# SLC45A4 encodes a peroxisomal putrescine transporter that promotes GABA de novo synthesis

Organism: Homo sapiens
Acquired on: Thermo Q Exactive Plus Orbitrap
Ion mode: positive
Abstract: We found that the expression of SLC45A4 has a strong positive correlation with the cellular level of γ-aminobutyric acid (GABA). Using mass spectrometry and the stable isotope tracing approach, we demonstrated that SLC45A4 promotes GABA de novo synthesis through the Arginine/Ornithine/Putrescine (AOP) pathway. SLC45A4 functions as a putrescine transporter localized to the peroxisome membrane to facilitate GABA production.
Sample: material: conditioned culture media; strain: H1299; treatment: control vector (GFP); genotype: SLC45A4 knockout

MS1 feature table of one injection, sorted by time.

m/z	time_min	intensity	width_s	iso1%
169.127	3.36	4.7e4	91	-
215.984	3.38	2.3e5	38	-
138.030	3.38	1.8e5	24	-
210.080	3.38	8.7e4	17	-
223.046	3.38	6.4e4	24	-
158.981	3.39	4.9e4	29	-
222.113	3.40	5.0e4	29	-
168.961	3.40	4.9e4	29	-
143.118	3.40	4.8e4	82	-
118.062	3.40	4.6e4	23	-
141.041	3.40	1.8e5	24	-
232.047	3.40	9.3e4	41	-
250.057	3.41	1.3e5	15	-
116.046	3.41	1.2e5	25	-
232.066	3.41	5.9e4	10	-
139.062	3.42	1.2e5	26	-
198.062	3.42	6.3e4	13	-
152.057	3.42	1.6e5	6	-
143.057	3.42	9.8e4	27	-
116.071	3.42	6.0e4	72	-
188.128	3.42	6.0e4	12	-
309.218	3.42	5.5e4	48	-
219.110	3.42	4.9e4	27	-
95.025	3.42	4.9e4	27	-
172.097	3.42	4.6e4	36	-
156.041	3.43	2.0e5	28	-
140.046	3.43	8.6e4	20	-
113.035	3.43	8.2e4	25	-
241.095	3.43	8.0e4	14	-
328.212	3.43	5.9e4	16	-
203.068	3.43	2.6e5	12	-
274.201	3.43	1.2e5	12	-
229.957	3.43	4.9e4	30	-
219.976	3.43	4.8e4	28	-
156.102	3.43	4.8e4	51	-
227.960	3.44	5.1e4	30	-
84.056	3.44	4.9e4	25	-
221.078	3.45	1.7e5	11	-
183.052	3.45	1.3e5	11	-
217.980	3.45	1.2e5	37	-
179.057	3.45	5.4e4	25	-
152.071	3.45	4.7e4	46	-
153.091	3.46	5.4e4	14	-
86.061	3.46	4.8e4	61	-
235.118	3.46	4.6e4	25	-
226.034	3.46	6.7e4	7	-
141.066	3.46	4.6e4	38	-
100.051	3.47	6.5e4	114	-
111.067	3.47	4.6e4	37	-
137.046	3.47	2.8e5	9	-
182.067	3.47	1.1e5	35	-
226.144	3.48	6.2e4	55	-
178.073	3.48	5.3e4	14	-
243.064	3.49	5.2e4	24	-
126.067	3.49	4.7e4	14	-
269.089	3.49	4.7e4	10	-
80.949	3.49	1.6e5	17	-
187.058	3.49	4.7e4	11	-
232.023	3.50	6.4e4	45	-
82.946	3.50	6.1e4	27	-
130.061	3.50	5.8e4	33	-
234.170	3.50	5.0e4	27	-
214.943	3.52	8.4e4	14	-
216.940	3.52	5.9e4	14	-
173.916	3.52	4.5e4	7	-
323.197	3.52	4.7e4	35	-
304.285	3.52	4.5e4	60	-
366.140	3.53	5.5e4	24	-
338.108	3.53	5.4e4	11	-
595.915	3.54	1.2e5	3	-
550.915	3.54	2.7e5	2	-
598.915	3.54	2.7e5	2	25
612.942	3.54	2.2e5	2	-
591.938	3.54	2.1e5	2	28
574.912	3.54	2.0e5	2	-
567.942	3.54	1.6e5	3	-
540.890	3.54	1.6e5	2	-
610.932	3.54	1.5e5	2	-
536.886	3.54	1.5e5	2	-
478.860	3.54	1.4e5	3	-
201.073	3.54	1.2e5	16	-
573.912	3.54	1.2e5	2	-
586.964	3.54	1.1e5	2	-
617.887	3.54	8.1e4	3	-
593.905	3.54	7.6e4	2	-
685.849	3.54	7.6e4	2	-
657.945	3.54	6.2e4	2	-
556.886	3.54	6.1e4	3	-
496.304	3.54	5.1e4	4	-
322.213	3.54	4.8e4	47	-
231.084	3.55	1.3e5	31	-
157.076	3.55	5.3e4	9	-
324.275	3.55	4.6e4	19	-
209.139	3.55	4.5e4	4	-
266.175	3.57	4.6e4	22	-
181.134	3.59	4.5e4	17	-
275.110	3.60	7.6e4	33	-
293.196	3.60	4.7e4	37	-
243.083	3.61	5.2e4	40	-
267.172	3.61	4.7e4	10	-
564.360	3.61	4.7e4	18	-
250.058	3.61	4.5e4	4	-
596.938	3.62	2.2e5	4	-
592.940	3.62	9.6e4	3	-
828.678	3.62	8.2e4	3	-
592.390	3.62	6.2e4	3	-
304.903	3.62	5.0e4	3	-
194.998	3.63	5.8e4	43	-
593.938	3.63	2.5e5	4	18
610.932	3.63	2.1e5	3	-
586.964	3.63	1.9e5	4	-
668.823	3.63	1.6e5	4	29
617.887	3.63	1.3e5	4	-
599.916	3.63	1.2e5	4	-
593.904	3.63	1.0e5	3	-
685.849	3.63	9.8e4	4	-
575.914	3.63	8.2e4	3	-
930.709	3.63	5.7e4	2	-
400.254	3.63	5.4e4	16	-
606.872	3.63	5.4e4	9	-
345.931	3.63	5.2e4	3	-
621.887	3.63	5.1e4	2	-
541.892	3.63	4.5e4	2	-
155.076	3.63	4.5e4	10	-
616.918	3.64	6.6e4	3	-
553.895	3.64	6.1e4	3	-
799.766	3.64	5.2e4	3	-
551.917	3.64	5.1e4	3	-
631.965	3.64	4.9e4	3	-
584.859	3.64	4.8e4	2	-
124.024	3.64	4.4e4	4	-
135.114	3.64	9.4e4	7	-
369.223	3.64	4.7e4	79	-
402.211	3.64	4.5e4	6	-
130.098	3.65	5.8e4	9	-
357.283	3.65	4.4e4	9	-
74.061	3.65	4.5e4	27	-
158.118	3.65	4.5e4	4	-
118.066	3.66	9.6e4	34	-
178.108	3.66	4.8e4	3	-
203.934	3.66	4.6e4	7	-
322.213	3.66	4.4e4	15	-
200.201	3.67	4.6e4	17	-
183.077	3.68	4.5e4	10	-
482.406	3.68	5.6e4	120	-
138.055	3.69	6.4e4	21	-
73.029	3.69	4.5e4	5	-
103.055	3.70	8.9e4	14	-
242.100	3.70	6.2e4	27	-
393.298	3.70	5.0e4	14	-
121.084	3.71	1.1e5	14	-
184.046	3.73	6.5e4	35	-
345.931	3.73	5.9e4	4	-
930.709	3.73	4.9e4	2	-
610.931	3.73	1.7e5	3	-
616.917	3.73	7.7e4	5	-
631.965	3.73	6.7e4	4	-
592.940	3.73	6.4e4	4	-
828.677	3.73	5.9e4	4	-
304.903	3.73	5.6e4	3	-
553.896	3.73	5.2e4	4	-
291.253	3.73	4.5e4	22	-
593.938	3.74	2.3e5	3	-
668.823	3.74	1.5e5	5	26
105.043	3.74	1.2e5	33	-
581.916	3.74	6.4e4	10	-
799.765	3.74	5.1e4	4	-
548.364	3.74	4.9e4	3	-
192.123	3.74	4.6e4	9	-
181.015	3.74	1.8e5	32	-
199.039	3.74	1.2e5	29	-
183.062	3.74	5.1e4	28	-
342.239	3.74	5.1e4	20	-
289.293	3.75	4.9e4	143	-
392.288	3.75	4.7e4	13	-
213.160	3.75	4.4e4	3	-
488.395	3.76	5.3e4	33	-
393.298	3.76	4.4e4	2	-
460.312	3.77	4.6e4	12	-
199.999	3.78	7.8e4	31	-
216.028	3.80	9.8e4	29	-
195.149	3.80	4.5e4	40	-
302.197	3.80	4.8e4	113	-
218.023	3.80	4.5e4	14	-
159.970	3.81	1.3e5	32	-
400.254	3.81	4.6e4	11	-
139.018	3.81	4.6e4	15	-
286.126	3.81	4.6e4	9	-
203.996	3.82	7.1e4	29	-
163.112	3.83	5.7e4	234	-
631.965	3.83	5.6e4	4	-
184.057	3.83	5.6e4	14	-
551.917	3.83	5.2e4	4	-
828.676	3.83	5.1e4	3	-
323.197	3.83	5.1e4	2	-
541.892	3.83	4.4e4	3	-
589.962	3.83	1.6e5	5	24
204.994	3.83	1.5e5	31	-
223.059	3.83	4.8e4	26	-
146.019	3.84	5.7e4	24	-
158.013	3.84	5.2e4	33	-
479.862	3.84	4.9e4	3	-
183.010	3.85	6.8e4	30	-
280.954	3.85	6.7e4	20	-
124.024	3.85	4.5e4	14	-
158.118	3.85	4.4e4	8	-
200.034	3.85	1.3e5	20	-
201.997	3.85	9.4e4	26	-
592.940	3.85	5.5e4	4	-
345.931	3.86	6.5e4	4	-
270.074	3.86	5.4e4	123	-
669.825	3.86	4.8e4	3	-
403.101	3.86	4.8e4	11	-
239.978	3.86	1.6e5	23	-
241.973	3.86	7.3e4	18	-
656.948	3.86	4.9e4	4	-
218.007	3.86	4.9e4	13	-
242.053	3.87	4.8e4	29	-
146.980	3.87	7.1e4	34	-
228.196	3.87	4.9e4	17	-
205.994	3.87	4.8e4	6	-
166.055	3.88	4.5e4	9	-
176.997	3.89	2.3e5	32	-
222.005	3.89	2.3e5	23	-
115.076	3.89	4.4e4	5	-
180.979	3.89	7.7e4	20	-
201.976	3.89	5.1e4	25	-
258.030	3.89	5.0e4	16	-
141.984	3.91	1.5e5	32	-
242.023	3.91	1.2e5	28	-
240.181	3.91	5.4e4	35	-
267.172	3.91	5.2e4	5	-
385.278	3.91	5.0e4	2	-
256.014	3.92	2.2e5	5	-
533.887	3.92	1.9e5	4	-
617.887	3.92	1.9e5	3	-
556.886	3.92	1.5e5	4	-
596.916	3.92	1.4e5	5	-
304.903	3.92	6.4e4	7	-
212.992	3.92	5.5e4	3	-
369.224	3.92	4.7e4	16	-
657.944	3.92	2.8e5	4	25
668.822	3.92	2.8e5	4	24
573.912	3.92	2.5e5	5	-
586.964	3.92	2.5e5	4	22
577.872	3.92	2.3e5	3	-
495.869	3.92	2.2e5	4	22
610.931	3.92	2.0e5	4	25
512.896	3.92	2.0e5	5	-
685.849	3.92	1.4e5	4	-
616.917	3.92	1.2e5	3	-
828.677	3.92	1.2e5	2	-
930.709	3.92	1.1e5	2	-
631.965	3.92	8.5e4	4	-
553.896	3.92	8.2e4	4	-
799.765	3.92	7.6e4	4	-
345.931	3.92	7.2e4	4	-
476.865	3.92	6.7e4	5	-
666.827	3.92	6.6e4	4	-
655.949	3.92	6.0e4	3	-
656.949	3.92	5.7e4	4	-
635.856	3.92	5.3e4	3	-
202.144	3.92	5.1e4	12	-
517.850	3.92	4.9e4	2	-
548.365	3.92	4.8e4	9	-
504.338	3.92	4.7e4	18	-
628.885	3.92	4.5e4	4	-
295.158	3.93	5.6e4	9	-
368.425	3.93	5.0e4	8	-
568.897	3.93	4.9e4	3	-
218.034	3.93	4.8e4	5	-
291.253	3.93	4.7e4	3	-
395.239	3.93	4.4e4	5	-
613.943	3.93	1.6e5	5	-
593.904	3.93	9.3e4	5	-
438.379	3.93	7.3e4	51	-
555.321	3.93	5.6e4	4	-
529.922	3.93	5.1e4	4	-
606.871	3.94	5.4e4	8	-
479.862	3.94	7.3e4	3	-
241.148	3.94	4.6e4	6	-
672.409	3.94	4.4e4	6	-
138.066	3.95	5.9e4	114	-
564.360	3.95	4.9e4	9	-
173.129	3.96	1.4e5	20	-
612.961	3.96	1.3e5	2	-
598.944	3.96	7.1e4	7	-
210.185	3.96	5.0e4	3	-
524.865	3.96	4.8e4	4	-
721.507	3.96	5.0e4	6	-
182.139	3.96	4.6e4	16	-
420.279	3.97	2.1e5	9	-
268.212	3.97	4.9e4	30	-
401.207	3.98	1.8e5	10	-
335.182	3.98	8.9e4	11	-
358.162	3.98	4.5e4	8	-
248.043	3.99	6.6e4	13	-
289.070	3.99	6.8e4	14	-
342.239	3.99	6.6e4	14	-
133.099	3.99	6.1e4	12	-
402.211	3.99	4.9e4	6	-
421.281	3.99	4.5e4	3	-
430.265	3.99	4.5e4	2	-
176.140	4.00	1.9e5	7	-
363.118	4.01	4.6e4	10	-
415.278	4.01	4.9e4	11	-
378.129	4.01	4.8e4	8	-
177.038	4.02	5.1e4	8	-
155.076	4.04	4.9e4	4	-
395.239	4.04	4.6e4	8	-
146.165	4.06	6.1e4	18	-
309.218	4.08	5.7e4	29	-
74.061	4.08	4.7e4	7	-
312.166	4.09	5.2e4	224	-
302.197	4.09	7.0e4	18	-
482.406	4.09	4.7e4	8	-
437.291	4.09	4.5e4	15	-
406.280	4.10	2.8e5	41	-
657.944	4.10	1.9e5	9	26
555.891	4.10	1.4e5	8	-
610.931	4.10	1.3e5	8	-
556.886	4.10	6.0e4	8	-
668.822	4.10	5.9e4	7	-
582.920	4.10	5.7e4	2	-
616.918	4.10	5.6e4	3	-
222.113	4.10	4.6e4	6	-
573.912	4.10	9.4e4	3	-
448.266	4.12	5.5e4	4	-
420.270	4.12	4.7e4	5	-
89.048	4.13	8.1e4	6	-
250.165	4.13	1.2e5	7	-
128.954	4.13	4.8e4	15	-
119.086	4.13	4.6e4	13	-
407.284	4.14	6.4e4	39	-
581.918	4.16	2.8e5	8	17
574.912	4.16	2.2e5	5	24
562.895	4.16	1.9e5	8	-
533.886	4.16	9.0e4	9	-
593.904	4.16	7.3e4	7	-
641.933	4.16	6.4e4	3	-
120.104	4.16	5.1e4	3	-
324.275	4.16	4.9e4	26	-
591.938	4.16	2.0e5	8	36
559.921	4.16	1.4e5	5	-
613.945	4.16	9.4e4	9	-
605.867	4.16	8.4e4	8	-
596.916	4.16	7.0e4	11	-
388.212	4.16	6.7e4	28	-
568.899	4.16	5.5e4	6	-
616.918	4.16	5.2e4	4	-
566.894	4.16	4.5e4	3	-
73.029	4.16	4.4e4	13	-
252.181	4.16	4.4e4	11	-
415.278	4.17	5.6e4	12	-
222.113	4.17	4.7e4	4	-
350.327	4.18	7.0e4	202	-
166.098	4.18	6.6e4	94	-
617.949	4.18	5.4e4	6	-
176.997	4.18	4.5e4	3	-
400.254	4.18	4.4e4	12	-
585.898	4.19	7.4e4	13	-
121.125	4.19	6.7e4	6	-
393.266	4.19	6.1e4	39	-
437.291	4.19	5.5e4	9	-
615.899	4.19	5.3e4	3	-
304.285	4.19	4.8e4	21	-
296.171	4.20	4.8e4	36	-
184.133	4.20	4.7e4	7	-
247.154	4.20	4.6e4	3	-
74.061	4.20	4.6e4	14	-
385.210	4.20	1.0e5	32	-
446.260	4.20	5.4e4	26	-
139.087	4.20	4.8e4	6	-
262.113	4.21	6.4e4	26	-
242.100	4.21	5.7e4	14	-
267.172	4.21	5.5e4	37	-
121.040	4.21	5.6e4	45	-
148.114	4.23	1.3e5	6	-
100.051	4.23	8.4e4	14	-
106.112	4.24	1.1e5	6	-
521.868	4.24	1.6e5	4	-
177.112	4.24	5.3e4	14	-
183.102	4.24	5.2e4	20	-
430.265	4.24	4.9e4	19	-
593.905	4.24	4.7e4	2	-
550.875	4.25	2.9e5	4	-
595.933	4.25	2.7e5	2	-
595.914	4.25	2.5e5	4	30
574.912	4.25	2.5e5	3	27
581.917	4.25	2.4e5	3	28
581.899	4.25	2.1e5	4	26
550.913	4.25	2.1e5	3	-
572.893	4.25	2.0e5	4	-
512.859	4.25	1.7e5	4	-
509.847	4.25	1.6e5	5	-
574.942	4.25	1.6e5	4	-
567.904	4.25	1.5e5	3	-
524.882	4.25	1.4e5	4	-
610.931	4.25	1.3e5	2	-
529.886	4.25	1.3e5	4	-
